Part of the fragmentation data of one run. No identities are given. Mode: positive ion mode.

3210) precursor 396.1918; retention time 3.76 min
Intense (>50%): m/z 120.083
Faint (<15%): m/z 267.149; 249.138; 130.052; 103.057; 102.059

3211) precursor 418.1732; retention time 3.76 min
Intense (>50%): m/z 418.171; 317.124; 316.999
Moderate (15-50%): m/z 400.172; 356.160; 299.105; 274.986; 271.119; 269.101; 256.973; 244.976; 226.966; 202.968; 198.973; 120.086; 86.096
Faint (<15%): m/z 187.176; 184.945; 174.076; 172.922; 170.050; 112.060

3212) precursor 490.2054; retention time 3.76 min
Intense (>50%): m/z 112.054
Moderate (15-50%): m/z 113.062
Faint (<15%): m/z 430.020; 418.171; 387.352; 370.020; 341.070; 339.970; 317.124; 316.996; 316.189; 271.117; 249.135; 247.101; 246.103; 245.106; 244.103; 198.922; 171.098; 119.020; 115.055; 114.059

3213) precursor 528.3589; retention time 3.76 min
Intense (>50%): m/z 528.360; 397.256; 310.222; 211.148; 183.158
Moderate (15-50%): m/z 341.324; 328.313; 318.206; 309.134; 303.026; 298.192; 285.063; 281.048; 266.080; 219.150; 209.944; 182.216; 155.011; 113.051; 86.100; 72.083; 70.069

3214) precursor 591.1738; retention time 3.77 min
Intense (>50%): m/z 112.054
Moderate (15-50%): m/z 348.072; 314.285; 244.095
Faint (<15%): m/z 415.237; 360.128; 352.929; 344.935; 329.358; 319.843; 313.296; 310.215; 255.185; 208.863; 183.152; 181.080; 179.979; 177.046; 161.865; 160.207; 113.051; 84.902

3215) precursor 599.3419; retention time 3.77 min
Intense (>50%): m/z 339.302
Faint (<15%): m/z 581.351; 563.320; 427.322; 420.269; 419.270; 340.315; 335.083; 317.071; 265.262; 155.014; 112.055

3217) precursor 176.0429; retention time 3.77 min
Intense (>50%): m/z 86.009; 84.048; 58.995
Moderate (15-50%): m/z 112.024; 86.988
Faint (<15%): m/z 130.034; 118.094; 105.006; 97.051; 89.114; 87.876; 85.885; 85.015; 81.061; 74.932; 72.049; 71.083; 59.998; 57.988; 56.973; 46.996; 45.034

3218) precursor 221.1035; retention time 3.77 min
Intense (>50%): m/z 61.011; 56.049
Moderate (15-50%): m/z 179.079; 178.145; 158.081; 130.948; 127.048; 112.025; 104.058; 102.059; 101.014; 100.025; 86.007; 84.998; 84.046; 81.101; 74.057; 70.993; 62.983; 58.993; 58.067; 43.009

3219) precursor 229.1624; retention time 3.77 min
Intense (>50%): m/z 116.071; 86.098; 70.066
Moderate (15-50%): m/z 183.101
Faint (<15%): m/z 212.059; 193.084; 168.082; 166.014; 156.966; 146.922; 138.955; 109.048; 99.980; 98.978; 97.950; 97.066; 72.081; 69.072; 56.968; 48.942; 44.052; 41.042

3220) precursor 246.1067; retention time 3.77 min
Intense (>50%): m/z 85.030
Faint (<15%): m/z 60.084

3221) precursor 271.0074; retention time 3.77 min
Intense (>50%): m/z 128.990; 85.030
Moderate (15-50%): m/z 152.069; 134.067; 100.994
Faint (<15%): m/z 220.089; 219.083; 198.993; 176.103; 175.093; 166.083; 163.101; 162.083; 150.057; 149.072; 140.077; 138.958; 112.054; 110.979; 98.982; 56.965

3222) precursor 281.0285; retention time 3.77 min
Intense (>50%): m/z 161.094; 152.085; 151.037; 150.036; 136.067; 134.060; 128.995; 98.979; 76.929; 57.070
Moderate (15-50%): m/z 263.071; 219.160; 212.006; 206.903; 177.061; 176.095; 149.028; 118.943; 101.000; 85.012; 60.049; 56.965

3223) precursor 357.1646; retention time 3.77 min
Intense (>50%): m/z 112.054
Moderate (15-50%): m/z 257.983
Faint (<15%): m/z 330.356; 307.032; 274.983; 263.138; 259.150; 256.969; 256.026; 250.964; 238.966; 209.999; 194.936; 186.988; 184.958; 175.983; 168.968; 146.091; 114.069; 89.110; 72.080; 63.047

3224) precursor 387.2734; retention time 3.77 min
Intense (>50%): m/z 171.122; 72.081
Moderate (15-50%): m/z 363.408; 357.152; 342.083; 296.970; 290.966; 278.964; 266.991; 256.973; 244.934; 238.968; 238.226; 230.033; 224.085; 222.147; 217.159; 214.934; 181.852; 144.119; 143.119; 112.048

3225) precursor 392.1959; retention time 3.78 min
Intense (>50%): m/z 242.002; 184.947; 150.035; 149.035; 136.085; 116.073; 112.057
Moderate (15-50%): m/z 374.233; 357.439; 351.014; 347.327; 279.145; 276.092; 271.013; 260.997; 244.971; 242.989; 218.052; 216.865; 193.192; 161.161; 70.068

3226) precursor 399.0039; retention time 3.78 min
Intense (>50%): m/z 316.996; 266.954; 226.961
Moderate (15-50%): m/z 356.980; 340.930; 338.989; 308.968; 279.225; 256.966; 254.950; 244.974; 236.950; 198.965; 184.947; 112.052; 71.086
Faint (<15%): m/z 155.061; 91.055; 86.100; 70.066; 54.918; 42.037

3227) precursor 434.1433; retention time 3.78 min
Intense (>50%): m/z 316.996; 257.066
Moderate (15-50%): m/z 375.207; 360.120; 350.799; 342.088; 340.870; 316.089; 299.927; 286.200; 279.133; 275.086; 266.958; 244.969; 226.970; 200.051; 189.061; 155.016; 140.060; 112.049; 111.059; 86.098

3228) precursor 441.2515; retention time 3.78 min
Intense (>50%): m/z 120.082
Moderate (15-50%): m/z 378.183; 267.151; 259.122; 249.131; 173.131
Faint (<15%): m/z 434.174; 394.943; 339.975; 320.967; 287.848; 287.045; 286.731; 272.718; 265.766; 256.978; 195.909; 143.991; 135.899; 122.002; 112.051; 71.083

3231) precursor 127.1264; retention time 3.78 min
Intense (>50%): m/z 85.080; 43.029
Moderate (15-50%): m/z 110.072; 68.052; 58.071; 41.042
Faint (<15%): m/z 83.004; 82.045; 81.056; 79.109; 77.039; 74.943; 72.090; 69.979; 69.044; 61.910; 59.049; 57.915; 56.051; 54.083; 44.050; 42.035

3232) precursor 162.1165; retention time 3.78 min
Intense (>50%): m/z 107.063; 90.040; 56.050
Moderate (15-50%): m/z 135.056; 134.080; 117.052; 116.015; 86.060; 81.034; 74.992; 74.028; 73.013; 71.947; 68.049; 58.064; 54.036; 53.007; 46.967; 44.950; 44.051; 43.058; 41.041

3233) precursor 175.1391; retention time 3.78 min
Intense (>50%): m/z 130.069; 71.076; 70.068; 59.060
Moderate (15-50%): m/z 132.048; 118.068; 110.007; 102.042; 101.049; 98.972; 98.064; 86.106; 84.995; 81.101; 79.883; 78.987; 77.051; 75.075; 69.034; 51.001; 43.914; 42.036

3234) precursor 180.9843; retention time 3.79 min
Intense (>50%): m/z 98.978
Faint (<15%): m/z 71.953; 54.987

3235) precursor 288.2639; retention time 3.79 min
Intense (>50%): m/z 98.978
Moderate (15-50%): m/z 112.052; 71.953
Faint (<15%): m/z 128.993; 115.006; 54.987

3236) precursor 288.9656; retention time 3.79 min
Intense (>50%): m/z 198.967; 112.058
Moderate (15-50%): m/z 253.283; 233.179; 229.109; 225.978; 214.957; 210.990; 206.004; 181.960; 180.122; 178.951; 177.928; 172.896; 154.939; 146.928; 124.017; 113.066; 109.104; 100.980; 59.062; 48.907

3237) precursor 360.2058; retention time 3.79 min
Intense (>50%): m/z 256.975; 228.994; 213.131; 210.980; 184.947; 120.086; 70.068
Moderate (15-50%): m/z 240.998; 238.964; 232.971; 226.953; 217.149; 214.957; 212.961; 211.947; 194.156; 182.987; 156.957; 116.070; 97.043; 86.890; 63.058

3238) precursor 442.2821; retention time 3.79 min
Intense (>50%): m/z 286.188; 256.978; 240.176; 211.150; 183.152; 70.068
Moderate (15-50%): m/z 314.838; 289.969; 268.174; 250.135; 236.913; 233.141; 217.055; 213.123; 210.962; 197.997; 155.081; 139.047; 121.089; 120.086; 112.051; 101.010

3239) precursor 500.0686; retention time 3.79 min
Intense (>50%): m/z 398.989; 307.991; 286.188; 257.084
Moderate (15-50%): m/z 437.892; 418.045; 409.910; 404.318; 396.066; 379.989; 368.020; 353.674; 328.030; 327.738; 327.277; 326.959; 314.778; 266.096; 264.032; 231.190; 173.129; 124.906

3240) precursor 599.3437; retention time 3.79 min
Intense (>50%): m/z 339.305
Moderate (15-50%): m/z 265.267
Faint (<15%): m/z 563.320; 427.331; 340.307; 335.078; 261.047; 248.761; 247.264; 242.906; 236.036; 181.871; 173.020; 165.170; 155.019; 137.086; 135.115; 98.986; 80.975; 72.052; 66.946; 48.006

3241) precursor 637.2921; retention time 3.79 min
Intense (>50%): m/z 637.289; 548.321; 457.225; 435.246; 339.307
Moderate (15-50%): m/z 530.319; 520.315; 427.328; 322.146; 317.084
Faint (<15%): m/z 417.220; 407.257; 373.024; 364.217; 316.231; 304.109; 277.167; 267.165; 256.802; 215.219; 208.883; 113.073

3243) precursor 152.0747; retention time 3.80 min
Intense (>50%): m/z 107.074
Moderate (15-50%): m/z 152.076; 135.040; 110.042
Faint (<15%): m/z 134.063; 108.092; 106.070; 102.132; 92.055; 82.044; 79.057; 77.041; 74.041; 70.069; 67.036; 66.012; 65.001; 55.993; 53.922; 49.024; 47.900; 43.032

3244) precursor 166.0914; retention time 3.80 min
Intense (>50%): m/z 84.002
Moderate (15-50%): m/z 121.092; 120.081; 112.006; 83.000; 79.056; 40.008
Faint (<15%): m/z 151.066; 124.038; 123.080; 116.928; 111.010; 107.076; 106.068; 103.061; 102.015; 101.013; 95.050; 92.050; 81.030; 78.939; 65.015

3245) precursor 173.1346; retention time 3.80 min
Intense (>50%): m/z 86.099; 69.070
Moderate (15-50%): m/z 59.061; 44.050; 42.035
Faint (<15%): m/z 127.126; 73.066; 45.034; 41.039

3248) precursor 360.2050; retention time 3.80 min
Intense (>50%): m/z 256.975; 228.994; 70.064
Moderate (15-50%): m/z 258.987; 240.993; 238.968; 214.957; 213.133; 210.986; 184.948; 120.086
Faint (<15%): m/z 217.153; 212.959; 211.979; 188.980; 186.014; 182.989; 156.947; 151.166; 135.162; 86.938; 49.021

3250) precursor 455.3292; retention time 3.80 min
Intense (>50%): m/z 322.288; 294.295; 214.963; 191.076; 134.049
Moderate (15-50%): m/z 257.916; 256.982; 255.196; 247.249; 236.935; 232.971; 220.965; 216.792; 198.963; 197.016; 195.790; 179.189; 173.063; 116.927; 116.038; 97.099; 95.091

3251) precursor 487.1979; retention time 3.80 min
Intense (>50%): m/z 112.052
Faint (<15%): m/z 244.101

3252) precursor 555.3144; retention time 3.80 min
Intense (>50%): m/z 313.281; 155.014; 112.057
Moderate (15-50%): m/z 401.303; 239.247
Faint (<15%): m/z 537.294; 393.255; 388.817; 317.079; 244.099; 139.817; 137.133; 123.120; 122.017; 119.012; 113.864; 109.104; 98.983; 81.034; 71.088; 69.072; 43.945

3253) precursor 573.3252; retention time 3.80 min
Intense (>50%): m/z 313.284
Moderate (15-50%): m/z 155.014
Faint (<15%): m/z 537.313; 401.317; 393.258; 317.076; 239.247

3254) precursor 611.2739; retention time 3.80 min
Intense (>50%): m/z 611.267
Moderate (15-50%): m/z 356.085; 313.286
Faint (<15%): m/z 537.300; 448.004; 431.192; 401.314; 355.068; 281.074; 239.253; 232.922; 224.870; 222.093; 221.097; 209.269; 184.080; 161.170; 155.019; 151.806; 147.034; 90.986; 63.084

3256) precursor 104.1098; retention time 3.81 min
Intense (>50%): m/z 60.084; 58.068; 45.034
Moderate (15-50%): m/z 81.023; 80.082; 75.937; 63.974; 63.084; 62.959; 60.950; 58.911; 55.927; 53.963; 53.000; 51.935; 50.047; 49.933; 48.047; 47.935; 47.037; 42.018; 41.060

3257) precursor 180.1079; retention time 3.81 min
Intense (>50%): m/z 56.965
Moderate (15-50%): m/z 180.111; 137.109; 134.102; 121.095; 108.085; 106.066; 63.899; 57.075; 48.051; 45.036
Faint (<15%): m/z 112.082; 110.044; 97.999; 97.011; 94.070; 92.874; 80.875; 77.042; 73.093; 72.068; 69.037

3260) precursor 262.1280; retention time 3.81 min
Intense (>50%): m/z 147.049; 123.049; 98.978; 98.074; 46.065
Moderate (15-50%): m/z 165.062; 157.975; 144.090; 142.038; 132.040; 121.018; 118.974; 102.968; 100.980; 97.066; 95.050; 84.005; 80.043; 71.951; 59.059; 57.045; 40.961

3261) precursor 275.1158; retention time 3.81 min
Intense (>50%): m/z 116.073; 70.067
Moderate (15-50%): m/z 202.968; 184.952; 163.980; 154.946; 125.071; 104.057; 98.975; 85.029; 61.011; 56.054
Faint (<15%): m/z 140.921; 139.014; 132.983; 126.062; 123.016; 112.926; 93.064; 92.094; 80.054; 72.031

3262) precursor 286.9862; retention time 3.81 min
Intense (>50%): m/z 214.959; 198.967; 154.939
Moderate (15-50%): m/z 196.950; 172.946
Faint (<15%): m/z 232.969; 224.796; 222.889; 197.152; 184.950; 156.947; 132.019; 116.994; 116.071; 112.923; 112.049; 100.078; 98.979; 82.972; 70.066; 59.062; 56.964

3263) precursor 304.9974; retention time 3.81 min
Intense (>50%): m/z 214.971; 100.997
Moderate (15-50%): m/z 297.942; 288.239; 288.067; 287.076; 222.921; 201.060; 199.876; 198.975; 198.060; 196.958; 195.101; 184.960; 182.051; 162.185; 159.026; 154.941; 115.028; 72.043; 69.961; 59.062

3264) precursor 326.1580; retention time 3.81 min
Intense (>50%): m/z 194.111

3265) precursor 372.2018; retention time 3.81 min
Intense (>50%): m/z 271.003; 198.989; 194.111; 129.058
Moderate (15-50%): m/z 186.097; 183.154; 175.102; 141.921; 140.147; 136.064; 131.075; 122.062; 112.049; 109.892; 103.038; 101.059; 87.047; 85.028; 73.031; 70.069; 47.934; 46.057

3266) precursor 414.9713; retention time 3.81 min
Intense (>50%): m/z 353.021; 256.973
Moderate (15-50%): m/z 326.949; 325.003; 314.893; 298.918; 297.799; 296.897; 293.984; 284.828; 283.944; 282.922; 276.954; 276.012; 270.911; 266.963; 262.971; 198.985; 177.090; 136.061; 94.077; 55.026

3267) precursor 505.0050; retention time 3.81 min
Intense (>50%): m/z 444.972; 354.941
Moderate (15-50%): m/z 414.959; 402.971; 384.955; 372.967; 360.960; 342.938
Faint (<15%): m/z 386.965; 385.090; 346.929; 326.934; 322.853; 322.179; 312.946; 304.923; 265.010; 256.969; 246.172; 182.987; 125.005; 110.140

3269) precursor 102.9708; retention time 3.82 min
Intense (>50%): m/z 58.979; 43.957
Moderate (15-50%): m/z 75.951; 72.911; 70.897; 70.028; 69.892; 65.980; 65.055; 63.005; 60.955; 60.060; 59.923; 58.063; 57.932; 54.073; 53.029; 52.082; 51.027; 50.001; 45.048; 41.006

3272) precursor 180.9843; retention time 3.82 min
Intense (>50%): m/z 98.978
Faint (<15%): m/z 71.952; 54.988

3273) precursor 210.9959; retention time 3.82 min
Intense (>50%): m/z 100.994; 56.966
Moderate (15-50%): m/z 128.988; 98.978
Faint (<15%): m/z 71.953; 54.988

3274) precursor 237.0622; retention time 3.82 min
Intense (>50%): m/z 125.074; 84.046
Moderate (15-50%): m/z 126.022; 56.965
Faint (<15%): m/z 234.211; 192.056; 170.791; 155.042; 146.102; 140.975; 137.035; 128.990; 123.052; 120.055; 108.051; 107.069; 100.996; 93.018; 80.049; 56.049; 42.925; 41.040

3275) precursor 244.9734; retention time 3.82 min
Intense (>50%): m/z 142.035; 113.054; 112.054; 102.041
Moderate (15-50%): m/z 154.939; 125.035; 116.074; 114.038; 102.970; 85.011; 80.050; 70.069
Faint (<15%): m/z 191.049; 163.058; 156.055; 155.046; 148.046; 96.029; 86.035; 82.030; 80.947; 57.034

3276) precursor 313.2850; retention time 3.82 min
Intense (>50%): m/z 199.978; 137.056; 113.060; 112.054; 91.057; 57.074; 45.048; 43.055
Moderate (15-50%): m/z 156.052; 154.942; 142.035; 127.004; 116.074; 110.079; 102.973; 100.986; 85.102; 83.080; 81.069; 80.054; 71.090; 68.958

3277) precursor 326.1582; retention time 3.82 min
Intense (>50%): m/z 194.113
Faint (<15%): m/z 313.289; 213.137; 149.050; 140.145

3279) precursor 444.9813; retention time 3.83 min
Intense (>50%): m/z 312.933
Moderate (15-50%): m/z 384.958; 354.962; 341.041; 330.943; 256.987
Faint (<15%): m/z 426.115; 402.957; 366.977; 354.004; 340.893; 323.002; 300.999; 299.976; 237.985; 232.870; 229.135; 204.002; 191.994; 150.067; 98.979; 73.045

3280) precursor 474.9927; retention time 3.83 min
Intense (>50%): m/z 414.970; 384.958; 342.951
Moderate (15-50%): m/z 457.228; 354.946; 319.787; 312.943; 303.024; 298.913; 290.975; 288.924; 282.926; 281.074; 272.864; 270.932; 256.973; 223.261; 209.767; 179.973; 131.107; 73.075; 71.953

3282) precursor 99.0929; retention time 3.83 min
Intense (>50%): m/z 71.952; 56.965; 54.987
Moderate (15-50%): m/z 99.092; 82.068
Faint (<15%): m/z 83.869; 73.958; 71.066; 67.045; 64.933; 62.963; 59.059; 58.042; 55.958; 54.034; 53.915; 46.904; 44.914; 43.018; 42.906; 42.036; 40.963

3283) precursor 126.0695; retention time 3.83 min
Intense (>50%): m/z 81.047
Moderate (15-50%): m/z 126.066; 109.045; 99.098; 84.999; 82.054; 71.956; 71.067; 69.045; 68.016; 67.036; 66.037; 64.917; 60.018; 59.054; 57.974; 56.966; 54.987; 54.032; 43.038; 42.033; 41.006

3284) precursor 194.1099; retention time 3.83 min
Intense (>50%): m/z 158.090; 128.080; 124.053
Moderate (15-50%): m/z 191.782; 152.069; 149.052; 148.113; 121.041; 119.041; 116.071; 112.058; 110.098; 108.058; 98.060; 86.061; 82.031; 74.063; 72.044; 70.066; 59.062; 42.976; 42.034

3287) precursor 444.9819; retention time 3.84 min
Intense (>50%): m/z 312.936
Moderate (15-50%): m/z 384.955; 354.941; 330.954; 308.961; 286.988; 236.946; 214.963; 198.961
Faint (<15%): m/z 282.071; 273.066; 264.064; 253.730; 242.954; 237.925; 226.955; 223.005; 151.116; 147.070; 110.952; 90.097; 59.062

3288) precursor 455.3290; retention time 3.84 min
Intense (>50%): m/z 294.288; 134.047
Moderate (15-50%): m/z 322.285; 312.938; 191.072; 115.094
Faint (<15%): m/z 404.957; 401.319; 398.893; 385.388; 353.991; 339.323; 284.837; 284.121; 265.280; 256.973; 252.043; 220.243; 173.063; 116.035; 108.093; 87.122

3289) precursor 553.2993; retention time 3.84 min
Intense (>50%): m/z 311.270; 155.018
Moderate (15-50%): m/z 553.302; 391.234; 331.145; 317.069; 237.229; 219.218; 135.118
Faint (<15%): m/z 333.002; 318.838; 313.199; 234.297; 223.061; 222.784; 196.958; 123.117; 107.090; 98.983; 89.050; 85.902; 69.073

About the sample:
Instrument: ABI Sciex 6600 TripleTOF
Preparation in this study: Cells extracted with acetonitrile:methanol:water 2:2:1 with labeled internal standards, homogenized, sonicated, dried, reconstituted in 50% acetonitrile; HILIC (BEH Amide) UPLC with TripleTOF 6600 IDA, positive mode.
This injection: run type: pooled QC; material: Breast cancer cells; chromatography: Reversed phase; ACQUITY UPLC BEH Amide (100 x 2.1mm,1.7um); sample source: MCF-7 cell
Data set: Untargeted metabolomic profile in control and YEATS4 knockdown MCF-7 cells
